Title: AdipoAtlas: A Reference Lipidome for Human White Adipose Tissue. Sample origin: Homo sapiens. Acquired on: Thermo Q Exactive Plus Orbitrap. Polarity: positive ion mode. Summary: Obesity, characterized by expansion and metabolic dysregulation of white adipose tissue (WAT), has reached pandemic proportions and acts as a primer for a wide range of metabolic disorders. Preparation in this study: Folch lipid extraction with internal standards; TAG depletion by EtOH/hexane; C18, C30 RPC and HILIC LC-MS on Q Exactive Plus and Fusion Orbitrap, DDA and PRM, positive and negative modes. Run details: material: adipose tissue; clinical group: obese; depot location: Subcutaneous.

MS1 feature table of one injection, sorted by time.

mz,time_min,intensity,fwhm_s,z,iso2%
180.125,4.27,1.0e6,3,-,-
653.427,4.27,1.0e6,3,2,-
152.118,4.27,9.9e5,3,-,-
155.129,4.27,9.0e5,3,-,-
231.135,4.27,8.3e5,3,-,-
219.135,4.27,7.8e5,3,-,-
188.093,4.27,7.7e5,5,-,-
697.453,4.27,6.8e5,3,2,-
169.145,4.27,6.7e5,3,-,-
193.109,4.27,6.3e5,3,-,-
153.077,4.27,6.3e5,5,-,-
405.214,4.27,6.3e5,3,-,-
233.151,4.27,6.0e5,3,-,-
183.124,4.27,5.9e5,3,-,-
208.119,4.27,5.8e5,3,-,-
229.120,4.27,5.7e5,3,-,-
206.104,4.27,5.6e5,3,-,-
180.979,4.27,5.6e5,3,-,-
218.140,4.27,5.5e5,3,-,-
191.129,4.27,5.4e5,3,-,-
183.088,4.27,5.4e5,3,-,-
208.156,4.27,5.3e5,3,-,-
181.145,4.27,5.3e5,3,-,-
155.093,4.27,5.2e5,3,-,-
164.118,4.27,4.9e5,3,-,-
162.103,4.27,4.8e5,3,-,-
184.145,4.27,4.8e5,3,-,-
768.554,4.27,4.7e5,3,-,-
201.017,4.27,4.7e5,3,-,-
220.156,4.27,4.6e5,3,-,-
711.469,4.27,4.5e5,6,2,-
325.228,4.28,2.3e6,3,1,-
229.191,4.28,1.1e6,4,-,-
202.975,4.28,4.8e5,4,-,-
312.326,4.28,4.7e5,4,-,-
223.064,4.30,4.7e5,3,-,-
176.023,4.33,1.5e6,4,-,-
201.072,4.33,1.2e6,4,1,-
217.050,4.33,1.1e6,4,-,-
219.174,4.33,6.7e5,4,1,-
